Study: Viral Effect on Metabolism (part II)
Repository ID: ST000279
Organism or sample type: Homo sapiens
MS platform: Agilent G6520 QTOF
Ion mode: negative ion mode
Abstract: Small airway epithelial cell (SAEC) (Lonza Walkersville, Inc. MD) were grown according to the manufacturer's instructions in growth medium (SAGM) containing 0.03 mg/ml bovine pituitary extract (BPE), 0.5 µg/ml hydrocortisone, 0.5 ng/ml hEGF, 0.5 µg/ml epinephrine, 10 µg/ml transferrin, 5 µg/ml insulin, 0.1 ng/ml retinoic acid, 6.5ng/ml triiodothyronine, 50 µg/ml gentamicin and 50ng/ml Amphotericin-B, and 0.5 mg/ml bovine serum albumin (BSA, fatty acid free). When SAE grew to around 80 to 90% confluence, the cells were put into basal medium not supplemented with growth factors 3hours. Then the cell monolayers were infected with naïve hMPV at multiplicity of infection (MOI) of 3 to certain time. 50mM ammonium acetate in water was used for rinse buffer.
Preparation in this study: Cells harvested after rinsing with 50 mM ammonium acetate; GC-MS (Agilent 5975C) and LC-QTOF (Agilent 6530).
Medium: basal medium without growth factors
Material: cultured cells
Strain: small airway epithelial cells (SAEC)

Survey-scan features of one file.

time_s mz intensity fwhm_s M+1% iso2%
704 358.168 1.5e3 52 - -
704 211.063 1.2e3 11 - -
704 529.280 1.2e3 13 - -
704 592.331 1.0e3 45 - -
705 344.965 2.1e3 31 - -
705 286.915 1.6e3 34 - -
705 488.278 1.4e3 34 - -
705 275.049 1.0e3 10 - -
706 274.053 2.1e3 52 - -
706 470.259 1.8e3 10 - -
706 414.255 1.2e3 11 - -
706 368.918 1.0e3 11 - -
706 386.814 9.9e2 10 - -
707 286.102 1.1e3 9 - -
707 471.259 1.0e3 16 - -
708 432.263 1.3e3 55 - -
708 388.975 1.2e3 27 - -
708 245.056 1.2e3 21 - -
708 222.886 9.9e2 7 - -
709 220.065 1.4e3 45 - -
709 267.035 1.3e3 37 - -
709 448.791 1.0e3 20 - -
710 243.075 2.9e3 47 - -
710 270.933 1.6e3 5 - -
710 211.066 1.4e3 24 - -
710 609.352 1.3e3 82 - -
710 276.858 1.1e3 17 - -
710 494.958 1.0e3 23 - -
711 597.407 1.3e3 17 - -
711 210.914 1.3e3 17 - -
711 503.280 1.2e3 11 - -
712 305.035 1.5e3 17 - -
712 325.016 1.3e3 12 - -
712 473.274 1.1e3 8 - -
712 262.074 1.1e3 40 - -
713 220.941 2.3e3 80 - -
713 461.286 1.9e3 38 - -
713 302.887 1.3e3 23 - -
713 366.843 1.2e3 48 - -
713 225.079 1.2e3 7 - -
713 516.289 1.0e3 19 - -
714 236.916 1.7e3 38 - -
714 279.041 1.1e3 51 - -
714 312.909 1.1e3 14 - -
715 489.285 2.2e3 47 - -
715 201.061 1.7e3 36 - -
715 196.987 1.5e3 76 - -
715 463.291 1.4e3 10 - -
715 318.917 1.2e3 21 - -
715 368.913 1.0e3 17 - -
716 238.902 1.4e3 64 - -
716 307.028 1.1e3 25 - -
716 983.992 1.1e3 11 - -
716 444.966 1.0e3 24 - -
717 461.280 2.0e3 11 - -
717 447.270 1.8e3 46 - -
717 165.020 1.5e3 20 - -
717 513.291 1.3e3 17 - -
718 360.930 1.5e3 60 - -
718 296.940 1.2e3 35 - -
719 254.957 2.1e3 32 - -
719 323.203 1.3e3 32 - -
719 347.213 1.0e3 22 - -
720 291.096 1.3e3 19 - -
720 476.324 1.1e3 16 - -
721 204.966 1.7e3 24 - -
721 235.179 1.6e3 15 - -
721 529.282 1.1e3 10 - -
721 476.330 9.9e2 13 - -
722 181.000 2.4e3 27 - -
722 192.903 1.2e3 28 - -
722 286.911 1.2e3 24 - -
723 1062.018 1.1e3 90 - -
724 232.913 1.2e3 27 - -
724 432.266 1.2e3 6 - -
724 376.904 1.1e3 44 - -
724 177.984 1.0e3 39 - -
725 342.827 2.3e3 11 - -
725 289.074 1.6e3 15 - -
725 294.898 1.2e3 13 - -
725 225.085 1.1e3 16 - -
725 512.322 1.0e3 18 - -
725 592.326 1.0e3 35 - -
726 417.271 1.3e3 49 - -
726 275.050 1.1e3 17 - -
727 344.972 1.5e3 36 - -
727 114.980 1.3e3 76 - -
727 275.104 1.2e3 40 - -
727 145.060 1.1e3 11 - -
728 302.892 1.3e3 14 - -
728 312.914 1.2e3 12 - -
728 174.954 1.1e3 13 - -
729 494.299 1.4e3 46 - -
729 292.915 1.0e3 35 - -
730 192.957 3.5e3 55 - -
730 278.927 2.4e3 52 - -
730 278.848 1.0e3 47 - -
731 273.020 1.8e3 41 - -
731 462.276 1.1e3 12 - -
732 192.902 1.6e3 32 - -
733 248.044 1.4e3 16 - -
734 245.045 3.1e3 11 - -
734 194.940 2.3e3 118 - -
734 235.181 1.6e3 147 - -
734 365.231 1.5e3 10 - -
734 232.917 1.5e3 4 - -
734 475.297 1.2e3 34 - -
735 214.939 3.0e3 70 - -
735 230.913 1.9e3 53 - -
735 302.888 1.2e3 11 - -
735 394.969 1.1e3 25 - -
736 94.981 2.8e3 94 - -
736 435.283 1.8e3 54 - -
736 365.238 1.4e3 13 - -
736 205.057 1.2e3 10 - -
736 196.928 1.2e3 41 - -
736 474.263 1.0e3 17 - -
737 210.914 2.4e3 59 - -
737 304.169 1.5e3 85 - -
737 505.273 1.1e3 52 - -
737 211.067 1.1e3 12 - -
737 399.143 1.0e3 7 - -
738 463.285 1.7e3 42 - -
738 261.126 1.2e3 116 - -
738 490.284 1.1e3 18 - -
739 305.042 1.5e3 41 - -
739 352.938 1.1e3 12 - -
739 347.211 1.0e3 7 - -
740 230.987 2.3e3 61 - -
740 354.853 1.2e3 12 - -
740 231.979 1.1e3 9 - -
741 192.069 1.8e3 72 - -
741 129.091 1.1e3 93 - -
742 220.937 1.6e3 21 - -
742 446.245 1.2e3 17 - -
743 165.038 2.0e3 13 - -
743 158.995 1.3e3 6 - -
743 145.059 1.1e3 25 - -
743 460.305 1.1e3 14 - -
743 444.970 1.0e3 63 - -
744 209.071 1.6e3 7 - -
744 227.101 1.6e3 16 - -
744 156.950 1.1e3 15 - -
744 537.339 1.0e3 17 - -
744 174.955 1.0e3 9 - -
745 205.053 1.1e3 16 - -
746 274.052 2.4e3 77 - -
746 308.098 2.3e3 11 31 -
746 254.883 1.4e3 14 - -
746 380.976 1.2e3 27 - -
746 146.099 1.2e3 19 - -
747 983.989 3.3e3 7 - -
747 180.996 2.1e3 19 - -
747 957.972 1.5e3 4 - -
747 1041.043 1.4e3 9 - -
747 281.248 1.3e3 59 - -
747 253.220 1.2e3 7 - -
747 302.890 1.1e3 21 - -
748 151.027 2.5e3 22 - -
748 517.285 1.6e3 81 - -
748 261.057 1.3e3 31 - -
748 275.105 1.1e3 13 - -
749 271.083 1.5e3 37 - -
749 198.968 1.3e3 10 - -
749 352.861 1.2e3 17 - -
750 236.914 1.5e3 8 - -
750 232.914 1.5e3 32 - -
750 583.345 1.1e3 28 - -
751 515.293 2.3e3 86 - -
751 136.937 2.2e3 111 - -
751 217.003 1.7e3 52 - -
751 444.244 1.4e3 98 - -
751 173.958 1.4e3 27 - -
751 158.998 1.1e3 8 - -
751 354.849 1.0e3 28 - -
751 276.049 9.9e2 28 - -
752 202.053 2.2e3 22 - -
752 248.045 1.6e3 35 - -
752 512.318 1.1e3 11 - -
752 262.074 1.0e3 35 - -
753 530.311 1.0e3 19 - -
753 225.078 9.9e2 19 - -
754 511.323 2.7e3 23 - -
754 273.027 2.1e3 11 - -
754 472.252 1.5e3 92 - -
754 516.289 1.1e3 39 - -
754 502.257 9.9e2 12 - -
755 470.255 2.1e3 126 - -
755 236.992 1.5e3 23 - -
755 531.288 1.2e3 14 - -
755 243.078 1.1e3 11 - -
756 513.297 1.5e3 33 - -
756 345.088 1.5e3 59 - -
756 637.340 1.2e3 44 - -
756 174.956 1.2e3 39 - -
756 211.073 1.0e3 14 - -
756 388.133 1.0e3 49 - -
757 489.279 3.6e3 71 - -
757 192.903 1.6e3 17 - -
757 460.309 1.3e3 22 - -
